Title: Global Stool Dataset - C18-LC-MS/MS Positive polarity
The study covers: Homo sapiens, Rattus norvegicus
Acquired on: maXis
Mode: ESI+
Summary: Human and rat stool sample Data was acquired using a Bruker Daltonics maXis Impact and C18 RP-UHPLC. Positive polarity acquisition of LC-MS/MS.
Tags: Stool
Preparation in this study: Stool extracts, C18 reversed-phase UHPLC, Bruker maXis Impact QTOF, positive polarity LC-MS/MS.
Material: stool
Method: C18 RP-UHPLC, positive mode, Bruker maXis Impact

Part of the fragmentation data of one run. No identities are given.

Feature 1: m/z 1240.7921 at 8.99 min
mz,Abund
64.057,6
100.039,13
104.110,5
114.095,6
142.086,5
143.081,5
169.048,5
184.139,8
199.141,5
226.007,7
241.195,9
269.181,5
340.212,7
423.290,9
426.318,9
434.304,5
496.328,6
567.368,5
621.895,6
622.406,6
630.902,6
637.394,5
705.300,7
821.579,6
1082.697,5
1203.809,5
1212.815,8
1213.785,8
1214.819,6
1218.814,6
1219.820,5
1220.834,8
1236.871,7
1237.836,7
1238.805,11
1240.792,100

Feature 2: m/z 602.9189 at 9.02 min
mz,Abund
98.097,19
100.039,26
100.112,48
114.090,34
115.086,21
128.107,23
140.070,21
142.084,48
143.081,30
147.107,22
152.071,32
154.120,25
156.139,36
157.137,22
165.091,100
168.101,18
172.134,19
182.120,24
185.127,30
188.089,28
199.147,39
199.190,18
200.137,18
224.167,48
239.175,38
241.185,37
243.163,26
257.185,29
258.178,21
270.185,51
284.191,23
323.239,31
383.267,20
397.280,39
412.295,21
425.313,28

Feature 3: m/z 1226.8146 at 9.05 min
mz,Abund
161.079,3
197.082,3
210.145,4
224.171,9
227.175,3
245.170,3
267.194,3
321.226,3
356.219,4
366.254,4
411.298,3
465.327,3
490.798,4
496.378,4
523.111,3
614.878,3
615.367,3
615.471,3
625.393,3
628.354,3
628.922,4
680.479,5
688.917,3
697.442,3
800.348,3
920.636,3
1017.691,3
1088.574,3
1094.708,3
1204.844,4
1205.834,5
1206.820,5
1207.838,3
1222.841,5
1224.808,9
1226.807,100

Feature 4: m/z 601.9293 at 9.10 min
mz,Abund
100.038,13
100.113,100
114.092,26
126.022,14
128.108,42
138.130,16
142.087,51
143.083,21
153.101,20
156.102,34
156.140,16
157.137,17
166.122,13
171.149,27
185.131,13
199.145,48
210.149,20
223.182,12
224.165,60
226.173,12
251.174,18
269.184,13
269.220,15
270.183,64
271.187,18
298.212,35
309.152,14
322.212,20
323.233,21
324.228,23
354.270,15
396.320,12
397.281,40
425.305,13
510.365,14
516.309,12

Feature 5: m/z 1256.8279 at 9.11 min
mz,Abund
70.920,4
104.103,6
142.088,5
156.099,6
184.070,4
184.155,4
212.132,4
213.152,4
224.164,6
239.169,4
249.195,5
270.190,5
496.350,7
497.340,5
510.364,5
518.316,5
518.334,4
566.400,4
577.326,4
586.735,4
665.839,4
677.471,4
1115.758,4
1148.601,4
1226.827,30
1227.824,32
1228.816,14
1229.793,6
1229.844,4
1235.847,9
1236.834,7
1238.847,4
1252.794,13
1253.807,22
1254.816,25
1256.821,100

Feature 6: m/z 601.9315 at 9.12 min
mz,Abund
100.113,100
101.115,20
114.092,17
115.087,24
128.107,16
138.127,22
142.087,55
143.081,27
156.102,30
156.140,24
165.089,12
166.124,34
171.149,16
185.129,14
199.144,63
210.148,22
224.165,60
225.168,14
239.169,12
241.189,16
251.176,29
252.181,15
270.182,98
298.213,36
299.218,16
322.216,38
323.231,43
341.211,12
383.272,13
396.327,16
397.286,44
398.281,17
425.312,18
449.308,13
510.378,17
576.370,15

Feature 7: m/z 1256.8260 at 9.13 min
mz,Abund
104.108,4
142.083,4
156.136,5
164.901,4
168.074,4
194.121,3
199.147,4
212.130,4
226.173,3
242.151,3
269.193,5
270.193,6
352.247,4
441.346,4
496.346,7
497.341,4
497.354,4
518.321,13
629.891,4
670.814,4
867.666,4
972.815,4
1144.731,4
1217.850,6
1218.442,4
1226.807,45
1227.826,22
1228.836,10
1229.816,6
1235.835,10
1236.863,7
1237.855,4
1252.806,10
1253.800,18
1254.812,32
1256.825,100

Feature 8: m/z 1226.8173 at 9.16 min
mz,Abund
136.937,5
157.098,5
184.072,5
210.144,5
212.123,5
224.169,7
241.202,6
271.178,7
327.094,5
354.216,5
439.304,5
447.414,5
496.354,10
497.348,5
501.313,6
518.324,6
646.386,5
709.421,7
773.370,5
821.190,5
857.539,5
984.632,7
985.653,5
1004.673,5
1094.774,5
1098.703,5
1111.761,9
1112.771,9
1188.823,5
1205.768,5
1205.829,5
1209.826,5
1222.850,7
1223.811,7
1224.835,59
1226.818,100

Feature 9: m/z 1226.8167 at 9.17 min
mz,Abund
104.106,5
224.162,4
244.253,4
245.108,5
320.166,4
352.191,4
365.254,4
393.071,4
397.292,4
423.304,5
425.311,6
479.281,5
496.335,9
501.324,4
516.771,4
522.353,4
637.406,4
648.895,4
664.359,5
773.170,4
789.858,4
819.548,5
863.029,4
878.520,4
984.663,7
1093.748,7
1094.725,4
1098.730,4
1111.756,8
1112.743,5
1113.746,4
1206.824,8
1208.630,5
1222.799,4
1224.827,53
1226.825,100

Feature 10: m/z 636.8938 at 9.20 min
mz,Abund
140.067,28
142.091,26
165.092,49
210.153,27
224.163,100
249.173,27
293.288,26
297.158,24
299.193,36
310.187,31
311.255,43
313.212,28
340.135,26
342.117,25
349.238,26
355.702,26
372.738,25
374.236,26
380.228,36
437.778,25
469.242,25
488.784,26
493.312,26
529.821,27
557.380,26
558.845,29
564.857,39
565.346,36
565.843,35
572.855,49
580.851,35
614.880,31
625.409,26
625.859,32
634.909,36
636.896,41

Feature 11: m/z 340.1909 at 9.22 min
mz,Abund
96.079,13
97.064,12
103.057,52
111.103,11
112.076,61
119.083,10
124.113,10
131.050,100
132.052,15
137.079,16
138.091,36
139.094,11
145.103,10
149.126,13
150.089,14
161.059,41
163.071,10
164.108,37
165.026,10
165.118,12
175.145,15
178.122,26
178.149,10
179.132,75
195.088,11
207.104,12
211.079,17
214.906,12
218.162,11
219.013,12
243.210,12
273.235,11
302.206,14
309.964,10
321.250,11
340.186,69

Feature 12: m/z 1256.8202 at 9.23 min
mz,Abund
397.277,5
438.296,4
496.356,4
540.849,4
1226.806,10
1227.804,8
1228.821,6
1235.831,6
1237.868,5
1251.164,4
1252.785,18
1253.799,24
1254.810,100
1254.988,5
1256.821,99

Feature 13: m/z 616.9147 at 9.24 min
mz,Abund
100.040,34
100.113,83
107.088,21
114.092,29
128.108,37
154.130,26
156.101,61
157.101,45
168.100,31
171.151,26
182.120,28
186.114,33
197.129,23
198.114,37
199.145,83
210.151,42
213.123,22
214.109,34
224.091,42
224.166,100
225.171,24
241.185,23
242.099,25
270.184,64
277.159,22
284.203,36
298.212,50
299.156,23
323.233,25
383.265,21
397.281,29
398.292,24
425.311,43
441.302,28
497.294,21
524.371,25

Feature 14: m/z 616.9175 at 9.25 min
mz,Abund
98.096,28
100.039,35
100.111,96
119.048,17
128.107,38
142.086,77
154.087,23
156.100,63
156.139,24
157.095,29
168.102,51
171.149,29
172.150,18
186.114,49
199.144,100
210.148,19
214.108,18
224.164,87
225.173,32
239.173,28
242.103,37
253.157,26
270.181,58
271.171,23
281.152,18
284.200,19
298.215,30
323.232,26
328.190,18
342.213,19
353.192,21
397.285,25
411.271,21
425.309,28
510.366,25
615.394,24

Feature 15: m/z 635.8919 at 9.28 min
mz,Abund
98.993,15
100.113,24
174.032,17
182.116,19
183.117,17
210.149,100
224.166,65
225.165,26
259.168,21
296.179,16
332.196,15
345.738,16
375.231,22
382.204,15
385.210,15
388.234,36
388.256,16
396.761,16
397.243,17
411.243,18
459.741,26
474.285,21
486.817,21
487.320,19
488.337,20
501.326,20
507.290,19
550.862,20
563.861,20
564.863,67
565.368,29
566.363,18
566.834,24
581.844,18
626.860,17
635.891,85

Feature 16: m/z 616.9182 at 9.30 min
mz,Abund
100.039,24
100.112,72
114.090,16
128.107,34
142.086,27
143.081,9
156.103,40
156.137,10
157.099,15
168.103,25
171.149,30
182.117,19
186.113,50
196.096,9
199.145,71
210.151,12
224.090,11
224.164,100
225.169,12
242.103,32
253.155,13
270.183,45
271.175,21
272.164,9
281.154,10
284.197,15
298.214,35
299.163,12
299.210,11
323.234,23
354.279,20
370.200,12
397.280,21
398.282,9
425.314,25
510.372,11

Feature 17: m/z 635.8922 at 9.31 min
mz,Abund
100.113,20
142.086,13
168.104,17
182.119,20
210.148,54
224.166,98
225.168,13
297.189,15
301.173,20
318.693,18
319.178,12
324.249,13
332.201,12
445.756,16
453.776,12
473.286,14
478.788,15
484.264,13
485.288,13
487.790,12
489.334,12
501.303,14
508.295,13
513.821,13
522.798,12
529.324,13
550.869,14
564.352,15
564.859,100
565.356,57
572.328,22
626.889,13
627.400,21
627.894,26
628.403,15
635.891,80

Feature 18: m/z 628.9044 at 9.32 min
mz,Abund
100.042,22
100.113,74
129.100,26
143.094,25
157.135,21
171.145,23
182.116,22
186.119,21
188.088,21
210.148,31
224.163,100
225.166,29
239.179,22
241.192,22
335.248,22
345.689,27
352.251,23
373.729,23
374.241,22
409.770,22
492.276,22
502.302,24
507.821,26
508.321,23
515.333,22
557.370,25
564.384,28
565.365,24
572.366,26
572.861,61
573.358,49
573.860,25
619.904,24
620.387,27
627.309,23
628.897,56

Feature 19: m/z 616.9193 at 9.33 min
mz,Abund
100.039,28
100.113,75
114.092,18
115.088,13
119.049,13
128.107,41
142.087,26
143.084,19
156.103,44
157.099,30
168.103,15
171.149,38
186.112,55
199.144,98
210.149,22
213.122,12
214.111,15
224.093,16
224.166,100
225.168,20
227.173,15
242.103,36
253.153,15
256.170,12
270.182,63
271.175,27
284.199,18
298.211,62
299.164,15
299.213,16
323.235,28
354.281,19
397.278,22
398.280,13
425.310,27
510.370,14

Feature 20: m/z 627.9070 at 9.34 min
mz,Abund
100.034,26
100.112,100
136.110,17
142.087,26
149.077,16
156.106,31
156.139,23
168.104,19
182.118,41
186.112,18
199.145,21
210.149,35
214.108,23
224.100,21
224.167,60
225.168,38
241.189,21
242.105,25
255.208,18
270.181,26
271.168,40
299.152,18
422.301,18
438.357,17
445.276,28
457.349,18
465.318,17
496.797,19
542.332,18
558.854,21
564.357,30
564.867,28
572.379,29
572.866,23
573.365,43
626.347,18

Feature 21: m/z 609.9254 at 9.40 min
mz,Abund
100.040,28
100.112,62
114.091,37
128.107,38
142.086,43
144.100,38
154.124,18
156.103,55
156.137,95
157.098,69
166.121,35
171.148,100
172.134,28
199.144,85
199.177,18
210.147,43
212.127,20
215.134,19
224.162,43
227.173,21
228.129,22
239.177,22
240.162,28
241.191,29
268.166,19
269.180,37
270.182,33
271.185,21
284.200,34
298.216,52
323.234,30
354.277,29
383.270,19
397.276,31
425.311,47
467.320,19

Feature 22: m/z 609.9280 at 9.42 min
mz,Abund
98.096,18
100.040,28
100.112,90
101.113,17
114.091,32
128.107,35
142.086,36
143.085,22
144.104,43
154.086,15
154.122,17
156.102,61
156.139,100
157.097,74
157.144,21
166.122,17
171.148,31
194.115,26
199.144,86
210.150,37
212.128,15
223.156,15
224.163,47
240.159,20
241.189,44
257.188,18
268.171,17
269.186,18
270.182,51
284.196,31
298.214,41
323.235,28
340.219,22
354.274,35
413.272,21
425.314,49

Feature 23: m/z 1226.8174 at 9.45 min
mz,Abund
100.112,3
114.090,4
142.088,7
156.100,6
199.145,5
210.149,7
224.092,4
224.165,14
241.194,4
242.105,4
312.231,5
323.230,3
384.245,4
397.282,9
425.314,7
479.302,5
510.368,5
524.385,4
621.889,5
637.467,6
705.458,4
709.454,6
723.462,6
795.505,3
836.553,3
992.647,3
1101.729,3
1105.727,7
1119.767,4
1151.132,4
1204.828,4
1206.857,5
1214.822,4
1221.817,4
1224.789,5
1226.820,100

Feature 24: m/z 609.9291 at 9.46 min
mz,Abund
98.096,15
100.041,27
100.113,89
114.092,24
115.088,14
128.108,44
142.087,32
143.083,16
144.103,37
154.122,29
156.101,44
156.139,91
157.097,41
157.140,17
166.122,19
171.149,48
182.118,14
194.119,20
199.144,100
200.148,21
210.150,41
212.128,22
222.150,20
224.163,30
240.160,14
241.190,31
268.168,18
269.188,21
270.182,22
284.198,29
298.212,47
323.232,21
354.275,27
413.275,19
425.313,43
510.361,14

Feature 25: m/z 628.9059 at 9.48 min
mz,Abund
100.113,70
114.089,9
154.089,12
156.100,12
168.104,10
171.147,12
182.119,11
186.114,12
199.142,15
210.148,30
224.166,32
270.183,9
381.224,10
401.756,12
446.292,9
464.777,10
486.800,9
500.341,10
501.803,13
507.831,11
508.823,9
530.317,10
557.383,12
558.865,18
561.368,13
564.349,19
564.865,20
572.856,54
573.362,51
573.869,17
574.388,9
614.900,11
619.895,19
620.399,29
625.909,11
628.902,100

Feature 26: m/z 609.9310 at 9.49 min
mz,Abund
98.096,14
100.041,51
100.113,85
114.091,24
128.108,44
142.087,29
144.103,34
154.123,19
156.104,57
156.139,97
157.098,60
166.125,25
171.150,47
172.135,13
182.118,17
184.135,14
194.120,14
199.145,100
200.148,16
210.149,36
215.142,14
222.151,17
224.167,35
227.178,15
239.176,13
240.163,17
241.192,40
269.187,15
270.181,30
284.199,42
298.214,46
312.233,13
323.235,25
354.276,20
413.278,12
425.313,33

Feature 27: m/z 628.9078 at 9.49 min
mz,Abund
100.036,9
100.112,29
168.107,11
182.119,10
210.150,29
211.150,11
224.165,30
225.167,10
240.161,13
270.182,12
296.185,8
326.242,8
331.708,8
367.227,8
381.242,8
496.328,11
496.817,8
497.317,8
500.322,10
501.308,9
558.863,12
563.853,10
564.370,11
564.865,32
565.357,18
565.858,11
572.858,61
573.362,37
573.870,25
574.392,8
606.409,8
619.899,18
620.405,18
620.896,13
621.413,9
628.902,100

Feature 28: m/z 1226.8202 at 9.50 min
mz,Abund
128.110,3
142.086,5
182.120,3
199.149,3
213.124,3
224.167,6
227.179,3
242.108,4
255.205,3
270.182,6
298.216,5
312.228,3
323.238,4
368.290,3
378.058,4
397.282,7
425.316,4
426.319,4
436.280,3
479.288,3
510.371,4
524.382,3
621.887,5
622.396,5
622.890,3
637.472,5
694.502,3
723.461,4
836.556,4
1204.809,3
1205.831,4
1206.854,5
1221.874,4
1224.769,4
1224.826,3
1226.823,100

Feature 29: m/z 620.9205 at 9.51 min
mz,Abund
100.040,29
100.112,100
101.116,17
114.092,19
128.108,25
142.086,20
152.110,28
156.102,48
156.139,17
157.100,20
171.150,51
182.120,18
186.114,29
188.131,33
189.135,15
199.145,71
210.150,24
224.091,18
224.165,87
225.168,18
242.106,26
269.189,21
270.183,47
273.181,24
298.213,32
323.237,17
397.284,16
413.978,20
425.313,24
426.321,17
455.986,22
475.995,17
477.998,23
540.010,77
558.019,40
565.844,27

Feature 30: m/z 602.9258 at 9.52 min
mz,Abund
100.039,23
100.114,82
128.108,23
142.086,47
143.085,16
146.123,12
156.103,45
156.140,100
157.100,22
157.142,12
166.125,15
171.150,40
172.134,13
185.131,15
194.119,12
199.146,43
200.150,16
210.152,48
224.167,12
227.181,24
240.157,17
241.195,42
251.175,16
270.188,27
271.188,12
284.205,26
298.217,38
323.237,25
324.240,12
340.227,24
340.257,12
354.276,14
383.269,14
399.266,17
425.315,33
512.346,13

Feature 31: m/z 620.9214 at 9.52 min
mz,Abund
100.041,20
100.113,100
101.118,23
128.108,38
142.087,28
152.111,31
156.102,21
156.139,22
168.103,23
171.150,40
182.119,18
186.115,43
188.129,43
199.147,72
210.151,30
224.168,58
225.171,27
270.184,34
271.182,26
273.182,19
298.215,25
323.235,20
383.275,16
393.972,18
397.291,29
426.321,17
455.998,19
475.998,20
477.991,67
496.360,15
540.010,87
541.014,16
558.018,30
565.852,21
566.356,28
612.897,17

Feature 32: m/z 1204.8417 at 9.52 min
mz,Abund
100.114,17
114.093,13
142.087,45
156.139,11
184.136,15
194.118,16
199.146,17
210.152,53
212.128,41
213.131,11
224.166,11
241.194,23
269.189,10
298.214,18
312.230,21
322.222,10
323.233,17
340.227,13
354.275,12
425.315,53
449.319,11
526.372,14
548.380,10
629.430,10
675.489,13
676.484,11
693.500,19
696.461,10
823.568,16
936.641,10
1091.767,10
1092.750,15
1186.818,25
1187.827,13
1188.842,12
1204.844,100

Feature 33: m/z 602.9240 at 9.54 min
mz,Abund
100.040,12
100.113,52
128.108,17
142.089,18
143.084,17
146.118,13
156.103,24
156.140,100
157.099,28
157.142,11
166.125,11
171.150,30
184.135,15
185.127,11
199.146,54
200.149,10
210.151,22
224.168,19
240.167,17
241.195,35
256.168,17
257.186,11
269.190,11
270.186,20
271.186,14
284.203,17
285.190,11
298.214,31
322.222,11
323.236,21
326.246,11
340.224,11
341.226,12
354.278,17
399.274,14
425.318,37

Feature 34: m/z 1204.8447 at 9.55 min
mz,Abund
100.041,13
100.114,13
142.088,38
156.140,13
166.126,15
194.119,19
199.144,14
210.150,48
211.156,11
212.131,44
225.163,11
227.181,16
241.192,22
269.189,13
298.216,13
312.232,12
323.234,14
340.226,10
354.275,15
355.268,10
383.271,11
399.262,12
425.319,27
426.322,14
548.382,10
566.406,10
675.486,20
676.491,14
693.497,16
694.502,21
696.481,11
1091.746,12
1092.753,14
1186.831,25
1187.831,13
1204.842,100

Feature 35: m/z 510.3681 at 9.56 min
mz,Abund
104.108,82
105.112,11
105.913,12
119.064,11
119.087,10
125.001,26
137.135,9
143.081,10
145.073,11
149.089,10
151.150,10
155.112,11
169.159,9
174.167,10
175.075,12
184.076,100
188.040,10
199.146,11
203.115,10
205.125,17
218.172,12
231.038,10
233.166,11
242.119,10
261.117,11
287.205,10
315.231,13
329.268,10
337.269,16
337.301,11
339.289,21
355.211,17
441.307,13
489.310,10
508.379,43
510.361,17

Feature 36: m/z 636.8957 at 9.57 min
mz,Abund
100.113,53
128.105,14
129.109,15
154.088,16
182.119,36
199.141,19
210.152,82
211.154,27
224.166,100
225.170,21
240.163,23
253.155,19
323.235,16
337.203,20
381.710,14
404.712,17
423.737,14
452.257,14
487.324,15
488.321,14
502.323,15
503.299,16
516.793,14
529.340,14
564.858,59
565.365,61
572.844,24
573.355,16
581.355,20
583.335,15
618.878,16
627.398,23
627.883,24
628.391,44
628.885,25
636.896,67

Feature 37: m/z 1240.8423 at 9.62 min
mz,Abund
114.091,1
142.087,3
156.102,1
199.146,1
200.150,1
210.152,2
211.157,1
212.129,1
224.167,3
225.169,1
228.127,2
241.188,1
298.212,2
312.235,1
368.295,1
397.282,1
398.289,1
425.317,2
426.313,1
628.905,6
629.409,4
629.906,3
630.402,1
630.905,1
636.898,2
637.466,1
693.492,1
1201.852,2
1202.869,1
1218.860,3
1219.864,5
1220.874,5
1221.877,3
1222.854,1
1238.829,2
1240.844,100

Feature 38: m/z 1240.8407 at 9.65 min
mz,Abund
100.040,1
142.087,3
156.102,1
200.152,1
210.149,2
211.148,1
212.129,1
213.123,1
224.164,3
228.125,1
270.191,1
298.216,1
397.280,1
425.315,2
426.319,2
510.367,1
524.385,1
628.906,6
629.403,7
629.903,3
630.402,1
630.908,1
692.480,1
695.502,1
1106.778,1
1128.738,1
1200.850,1
1201.856,2
1202.866,2
1218.852,4
1219.861,6
1220.862,6
1221.864,4
1222.864,1
1238.826,2
1240.844,100

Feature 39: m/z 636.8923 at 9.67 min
mz,Abund
100.114,65
154.122,24
156.107,19
165.088,16
182.119,40
210.152,71
211.156,19
224.165,55
240.163,18
243.089,20
253.156,24
261.107,16
319.203,17
337.211,81
338.205,28
353.180,33
355.219,100
356.223,21
359.221,19
375.205,28
409.246,16
438.759,18
448.257,18
516.796,22
564.311,16
564.863,21
572.843,32
573.338,17
573.351,21
580.853,16
581.353,19
627.373,17
627.890,17
628.383,17
633.427,22
636.891,52

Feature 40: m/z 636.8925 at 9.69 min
mz,Abund
100.113,79
101.113,19
131.068,20
154.085,18
165.090,33
182.120,31
210.152,51
224.165,100
253.158,22
297.160,23
319.195,29
335.170,27
337.207,66
353.183,18
355.219,66
356.221,34
357.224,19
361.210,20
382.200,20
427.359,21
437.255,18
438.261,39
459.747,20
468.225,20
481.286,23
524.316,26
564.850,18
565.364,33
571.328,23
572.865,25
573.349,37
580.848,35
622.399,19
627.890,30
628.386,56
636.890,50
